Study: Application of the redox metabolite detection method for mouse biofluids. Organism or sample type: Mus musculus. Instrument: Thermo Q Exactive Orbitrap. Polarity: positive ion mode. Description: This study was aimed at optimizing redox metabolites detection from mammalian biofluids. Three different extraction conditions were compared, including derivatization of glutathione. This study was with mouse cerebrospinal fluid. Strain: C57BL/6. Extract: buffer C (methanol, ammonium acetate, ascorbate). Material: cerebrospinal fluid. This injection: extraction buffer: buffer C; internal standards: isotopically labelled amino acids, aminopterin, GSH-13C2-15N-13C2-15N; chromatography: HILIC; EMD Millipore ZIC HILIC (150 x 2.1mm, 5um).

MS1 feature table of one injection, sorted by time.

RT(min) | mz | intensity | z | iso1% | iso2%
15.96 | 198.112 | 1.6e4 | - | - | -
15.96 | 275.164 | 1.3e4 | - | - | -
15.99 | 278.268 | 2.1e4 | - | - | -
15.99 | 211.952 | 1.6e4 | - | - | -
15.99 | 202.934 | 1.6e4 | - | - | -
15.99 | 107.085 | 1.5e4 | - | - | -
15.99 | 360.864 | 1.3e4 | - | - | -
16.01 | 155.047 | 1.9e4 | - | - | -
16.01 | 229.143 | 1.5e4 | - | - | -
16.01 | 164.070 | 1.2e4 | - | - | -
16.04 | 335.945 | 1.9e4 | - | - | -
16.04 | 217.180 | 1.8e4 | - | - | -
16.04 | 194.154 | 1.6e4 | - | - | -
16.04 | 262.165 | 1.6e4 | - | - | -
16.04 | 167.143 | 1.6e4 | - | - | -
16.06 | 125.038 | 2.2e4 | - | - | -
16.06 | 620.435 | 2.1e4 | - | - | -
16.06 | 190.050 | 2.0e4 | - | - | -
16.06 | 293.174 | 2.0e4 | - | - | -
16.06 | 133.101 | 1.9e4 | - | - | -
16.06 | 187.096 | 1.7e4 | - | - | -
16.06 | 155.070 | 1.7e4 | - | - | -
16.06 | 116.016 | 1.7e4 | - | - | -
16.06 | 277.179 | 1.6e4 | - | - | -
16.06 | 126.066 | 1.4e4 | - | - | -
16.06 | 448.349 | 1.3e4 | - | - | -
16.06 | 143.070 | 1.2e4 | - | - | -
16.09 | 191.128 | 2.0e4 | - | - | -
16.09 | 170.925 | 1.8e4 | - | - | -
16.09 | 352.971 | 1.8e4 | - | - | -
16.09 | 182.009 | 1.8e4 | - | - | -
16.09 | 155.081 | 1.7e4 | - | - | -
16.09 | 211.200 | 1.5e4 | - | - | -
16.09 | 297.925 | 1.5e4 | - | - | -
16.09 | 261.946 | 1.4e4 | - | - | -
16.11 | 227.200 | 1.7e4 | - | - | -
16.11 | 197.117 | 1.5e4 | - | - | -
16.11 | 300.896 | 1.5e4 | - | - | -
16.14 | 376.937 | 1.6e4 | - | - | -
16.14 | 234.149 | 1.4e4 | - | - | -
16.14 | 314.146 | 1.3e4 | - | - | -
16.14 | 96.044 | 1.3e4 | - | - | -
16.16 | 98.984 | 3.1e4 | - | - | -
16.16 | 230.175 | 1.8e4 | - | - | -
16.16 | 220.133 | 1.3e4 | - | - | -
16.19 | 153.066 | 1.9e4 | - | - | -
16.21 | 125.037 | 2.4e4 | - | - | -
16.21 | 374.062 | 1.7e4 | - | - | -
16.21 | 526.431 | 1.5e4 | - | - | -
16.21 | 140.107 | 1.5e4 | - | - | -
16.24 | 405.299 | 2.4e4 | - | - | -
16.24 | 153.102 | 1.6e4 | - | - | -
16.24 | 121.065 | 1.6e4 | - | - | -
16.24 | 457.157 | 1.4e4 | - | - | -
16.24 | 137.132 | 1.3e4 | - | - | -
16.24 | 376.900 | 1.2e4 | - | - | -
16.26 | 122.096 | 2.8e4 | - | - | -
16.26 | 240.142 | 2.5e4 | - | - | -
16.26 | 261.121 | 2.0e4 | - | - | -
16.26 | 198.112 | 1.9e4 | - | - | -
16.26 | 476.394 | 1.8e4 | - | - | -
16.26 | 247.226 | 1.5e4 | - | - | -
16.26 | 100.039 | 1.3e4 | - | - | -
16.29 | 413.884 | 2.2e4 | - | - | -
16.29 | 275.978 | 1.8e4 | - | - | -
16.29 | 188.941 | 1.5e4 | - | - | -
16.29 | 370.981 | 1.3e4 | - | - | -
16.31 | 127.050 | 1.9e4 | - | - | -
16.31 | 251.070 | 1.8e4 | - | - | -
16.31 | 760.218 | 1.6e4 | - | - | -
16.31 | 152.071 | 1.4e4 | - | - | -
16.34 | 252.159 | 2.3e4 | - | - | -
16.34 | 237.169 | 2.3e4 | - | - | -
16.34 | 492.404 | 2.2e4 | - | - | -
16.34 | 117.102 | 2.0e4 | - | - | -
16.34 | 194.154 | 1.9e4 | - | - | -
16.34 | 322.295 | 1.9e4 | - | - | -
16.34 | 488.358 | 1.8e4 | - | - | -
16.34 | 308.279 | 1.4e4 | - | - | -
16.36 | 165.087 | 5.6e4 | - | - | -
16.36 | 147.076 | 3.4e4 | - | - | -
16.36 | 535.264 | 2.7e4 | - | - | -
16.36 | 202.069 | 2.6e4 | - | - | -
16.36 | 170.117 | 2.4e4 | - | - | -
16.36 | 214.180 | 2.1e4 | - | - | -
16.36 | 250.051 | 2.1e4 | - | - | -
16.36 | 482.404 | 1.9e4 | - | - | -
16.36 | 180.087 | 1.8e4 | - | - | -
16.36 | 180.102 | 1.5e4 | - | - | -
16.39 | 178.903 | 1.8e4 | - | - | -
16.39 | 180.964 | 1.5e4 | - | - | -
16.39 | 126.128 | 1.2e4 | - | - | -
16.41 | 98.984 | 4.2e4 | - | - | -
16.41 | 337.940 | 2.1e4 | - | - | -
16.41 | 155.982 | 1.5e4 | - | - | -
16.41 | 227.128 | 1.4e4 | - | - | -
16.44 | 129.066 | 2.3e4 | - | - | -
16.44 | 155.154 | 1.7e4 | - | - | -
16.44 | 489.397 | 1.7e4 | - | - | -
16.44 | 116.002 | 1.6e4 | - | - | -
